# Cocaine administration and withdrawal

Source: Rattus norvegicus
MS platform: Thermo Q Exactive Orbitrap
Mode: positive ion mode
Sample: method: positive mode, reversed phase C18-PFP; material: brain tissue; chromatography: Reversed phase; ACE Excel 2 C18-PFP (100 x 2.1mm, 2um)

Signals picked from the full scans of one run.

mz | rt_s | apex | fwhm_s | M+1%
496.3 | 39 | 4.9e4 | 3 | -
986.4 | 39 | 4.8e4 | 4 | -
893.0 | 39 | 4.6e4 | 7 | 74
965.9 | 39 | 4.6e4 | 4 | -
854.0 | 39 | 4.4e4 | 5 | -
908.5 | 39 | 4.4e4 | 6 | -
775.7 | 39 | 3.9e4 | 5 | -
835.8 | 39 | 3.9e4 | 3 | -
340.1 | 39 | 3.8e4 | 2 | -
143.2 | 39 | 3.7e4 | 3 | -
661.7 | 39 | 3.6e4 | 3 | -
126.2 | 40 | 1.4e5 | 2 | -
399.0 | 40 | 1.3e5 | 2 | -
179.0 | 40 | 1.0e5 | 1 | -
367.2 | 40 | 8.6e4 | 1 | -
431.0 | 40 | 7.3e4 | 2 | -
906.4 | 40 | 5.8e4 | 6 | -
324.9 | 40 | 5.6e4 | 1 | -
753.0 | 40 | 4.9e4 | 5 | -
822.8 | 40 | 4.5e4 | 3 | -
441.1 | 40 | 4.4e4 | 2 | -
841.0 | 40 | 4.1e4 | 1 | -
971.6 | 40 | 4.0e4 | 1 | -
887.9 | 40 | 3.8e4 | 2 | -
438.7 | 40 | 3.6e4 | 1 | -
759.4 | 40 | 3.6e4 | 3 | 47
993.0 | 40 | 3.5e4 | 5 | -
899.0 | 40 | 3.4e4 | 3 | -
860.5 | 40 | 3.3e4 | 2 | -
245.0 | 40 | 7.9e4 | 3 | -
313.9 | 40 | 5.1e4 | 1 | -
249.2 | 40 | 4.1e4 | 4 | -
362.6 | 41 | 1.5e5 | 2 | 17
272.8 | 41 | 1.5e5 | 2 | -
209.0 | 41 | 1.5e5 | 2 | 17
130.2 | 41 | 1.0e5 | 3 | -
208.1 | 41 | 9.6e4 | 4 | -
306.0 | 41 | 9.0e4 | 2 | -
274.2 | 41 | 3.9e4 | 2 | -
326.2 | 41 | 3.6e4 | 3 | -
180.2 | 41 | 8.3e4 | 4 | -
237.0 | 41 | 3.2e4 | 3 | -
265.1 | 41 | 1.2e5 | 2 | -
327.0 | 41 | 8.4e4 | 2 | -
273.1 | 41 | 8.0e4 | 2 | -
174.2 | 41 | 7.8e4 | 3 | -
333.2 | 41 | 6.4e4 | 3 | -
355.9 | 41 | 4.6e4 | 4 | -
319.2 | 41 | 3.3e4 | 4 | -
332.1 | 42 | 8.9e4 | 3 | -
367.9 | 42 | 5.4e4 | 3 | -
337.9 | 42 | 4.8e4 | 3 | -
241.0 | 42 | 1.5e5 | 2 | 23
202.0 | 42 | 1.2e5 | 3 | -
181.0 | 42 | 1.1e5 | 4 | -
481.9 | 42 | 1.1e5 | 2 | 17
465.7 | 42 | 1.0e5 | 2 | 23
378.1 | 42 | 8.8e4 | 3 | -
268.1 | 42 | 5.7e4 | 2 | -
245.7 | 42 | 5.2e4 | 2 | -
349.0 | 42 | 5.0e4 | 2 | -
343.7 | 42 | 4.6e4 | 2 | -
342.9 | 42 | 1.1e5 | 5 | -
352.9 | 42 | 7.3e4 | 2 | 23
152.2 | 42 | 6.5e4 | 3 | -
199.1 | 42 | 6.4e4 | 4 | -
472.8 | 42 | 6.3e4 | 3 | 19
339.1 | 42 | 5.8e4 | 5 | -
345.7 | 42 | 4.8e4 | 2 | -
368.9 | 42 | 4.7e4 | 2 | -
201.2 | 42 | 4.5e4 | 4 | -
376.8 | 42 | 4.2e4 | 2 | -
449.0 | 42 | 3.5e4 | 2 | -
247.2 | 43 | 1.1e5 | 3 | -
131.1 | 43 | 8.0e4 | 3 | -
159.1 | 43 | 6.6e4 | 2 | -
538.7 | 43 | 6.3e4 | 1 | -
261.1 | 43 | 6.2e4 | 3 | -
197.1 | 43 | 5.9e4 | 2 | -
304.3 | 43 | 5.3e4 | 2 | -
183.2 | 43 | 4.8e4 | 3 | -
214.1 | 43 | 3.9e4 | 2 | -
455.0 | 43 | 3.7e4 | 2 | -
195.0 | 43 | 1.2e5 | 5 | -
302.0 | 43 | 7.0e4 | 4 | -
529.4 | 43 | 6.9e4 | 3 | -
223.1 | 43 | 5.6e4 | 7 | -
262.1 | 43 | 5.4e4 | 2 | 30
489.1 | 43 | 4.7e4 | 2 | -
221.3 | 43 | 3.4e4 | 2 | -
155.2 | 43 | 3.3e4 | 2 | -
701.3 | 44 | 1.5e5 | 3 | -
684.1 | 44 | 1.2e5 | 2 | -
188.1 | 44 | 8.9e4 | 5 | -
402.9 | 44 | 8.0e4 | 2 | 28
190.1 | 44 | 5.4e4 | 3 | -
264.5 | 44 | 4.6e4 | 2 | -
648.8 | 44 | 4.5e4 | 2 | -
528.9 | 44 | 3.5e4 | 3 | -
113.0 | 44 | 3.4e4 | 2 | -
666.8 | 44 | 1.5e5 | 2 | 42
195.9 | 44 | 1.4e5 | 2 | -
175.2 | 44 | 1.3e5 | 3 | -
698.9 | 44 | 9.7e4 | 3 | 38
328.1 | 44 | 9.3e4 | 3 | 28
787.6 | 44 | 8.4e4 | 1 | -
643.7 | 44 | 6.9e4 | 2 | 21
265.0 | 44 | 6.0e4 | 2 | -
182.1 | 44 | 5.0e4 | 5 | -
157.2 | 44 | 1.5e5 | 2 | 14
446.0 | 44 | 9.2e4 | 2 | -
342.3 | 44 | 5.9e4 | 4 | -
698.1 | 44 | 3.8e4 | 2 | -
644.0 | 44 | 3.6e4 | 2 | -
176.0 | 45 | 1.3e5 | 3 | -
503.9 | 45 | 1.2e5 | 2 | -
219.1 | 45 | 6.8e4 | 4 | -
715.8 | 45 | 5.7e4 | 2 | -
666.2 | 45 | 5.6e4 | 4 | -
786.8 | 45 | 4.6e4 | 3 | -
177.0 | 45 | 7.7e4 | 2 | -
863.7 | 46 | 9.0e4 | 3 | -
374.2 | 46 | 5.7e4 | 5 | 23
239.1 | 46 | 5.0e4 | 3 | -
799.4 | 46 | 4.6e4 | 3 | -
207.1 | 46 | 1.5e5 | 3 | -
846.7 | 46 | 9.8e4 | 3 | 33
620.0 | 46 | 7.1e4 | 3 | 51
190.2 | 47 | 1.4e5 | 2 | -
126.0 | 47 | 7.8e4 | 6 | -
112.0 | 47 | 7.0e4 | 9 | -
161.2 | 47 | 6.6e4 | 3 | -
218.2 | 47 | 4.7e4 | 3 | -
202.1 | 47 | 4.2e4 | 4 | -
238.1 | 47 | 1.1e5 | 4 | -
864.7 | 47 | 3.9e4 | 3 | -
235.2 | 47 | 1.2e5 | 2 | 18
266.1 | 47 | 9.5e4 | 2 | -
154.1 | 47 | 7.4e4 | 3 | -
596.8 | 47 | 4.1e4 | 2 | 34
220.2 | 47 | 4.0e4 | 5 | -
277.2 | 47 | 4.0e4 | 3 | -
472.1 | 47 | 3.2e4 | 5 | -
311.2 | 48 | 6.9e4 | 2 | 26
137.2 | 48 | 5.5e4 | 3 | -
352.9 | 48 | 5.2e4 | 3 | 31
369.9 | 48 | 4.9e4 | 2 | -
343.2 | 48 | 4.4e4 | 4 | -
189.2 | 48 | 4.2e4 | 5 | -
564.9 | 48 | 3.8e4 | 4 | -
315.0 | 48 | 3.3e4 | 3 | -
606.5 | 48 | 5.7e4 | 2 | 24
491.8 | 48 | 3.9e4 | 2 | -
401.1 | 48 | 3.7e4 | 2 | 27
562.1 | 48 | 6.5e4 | 2 | -
428.0 | 48 | 4.7e4 | 2 | -
155.1 | 48 | 4.1e4 | 2 | -
309.0 | 48 | 3.9e4 | 2 | -
758.2 | 49 | 1.2e5 | 3 | -
428.6 | 49 | 1.1e5 | 2 | -
486.1 | 50 | 8.6e4 | 3 | -
990.9 | 50 | 8.0e4 | 3 | -
911.1 | 50 | 3.9e4 | 4 | -
203.1 | 50 | 1.3e5 | 2 | -
276.2 | 50 | 7.3e4 | 2 | -
348.8 | 50 | 6.3e4 | 2 | -
325.1 | 50 | 5.9e4 | 2 | -
217.0 | 50 | 5.0e4 | 4 | -
171.1 | 50 | 4.2e4 | 4 | -
577.0 | 50 | 3.3e4 | 2 | -
577.9 | 50 | 3.3e4 | 2 | 26
809.9 | 50 | 1.2e5 | 2 | 32
678.8 | 50 | 8.8e4 | 3 | 41
602.8 | 50 | 7.7e4 | 3 | 25
990.7 | 50 | 6.1e4 | 2 | -
322.9 | 51 | 4.1e4 | 2 | 16
212.2 | 52 | 5.4e4 | 2 | -
135.1 | 53 | 4.8e4 | 4 | -
391.1 | 53 | 3.7e4 | 2 | -
198.1 | 53 | 1.2e5 | 3 | -
351.2 | 53 | 7.3e4 | 2 | 25
102.2 | 54 | 1.6e5 | 12 | -
129.2 | 54 | 7.2e4 | 2 | -
130.2 | 54 | 6.2e4 | 3 | -
296.8 | 54 | 5.1e4 | 2 | -
764.8 | 54 | 5.0e4 | 3 | 34
683.3 | 54 | 1.3e5 | 2 | -
666.0 | 54 | 1.1e5 | 3 | -
228.2 | 54 | 1.1e5 | 2 | 15
648.8 | 54 | 8.4e4 | 3 | 37
764.5 | 54 | 6.0e4 | 3 | 29
180.1 | 55 | 6.7e4 | 5 | -
720.0 | 55 | 3.3e4 | 3 | 47
267.1 | 55 | 5.0e4 | 2 | 25
337.2 | 55 | 3.9e4 | 2 | 26
143.2 | 55 | 3.6e4 | 5 | -
249.2 | 55 | 9.9e4 | 2 | 15
219.2 | 55 | 5.9e4 | 2 | -
212.1 | 56 | 3.7e4 | 2 | -
416.8 | 56 | 1.3e5 | 3 | 20
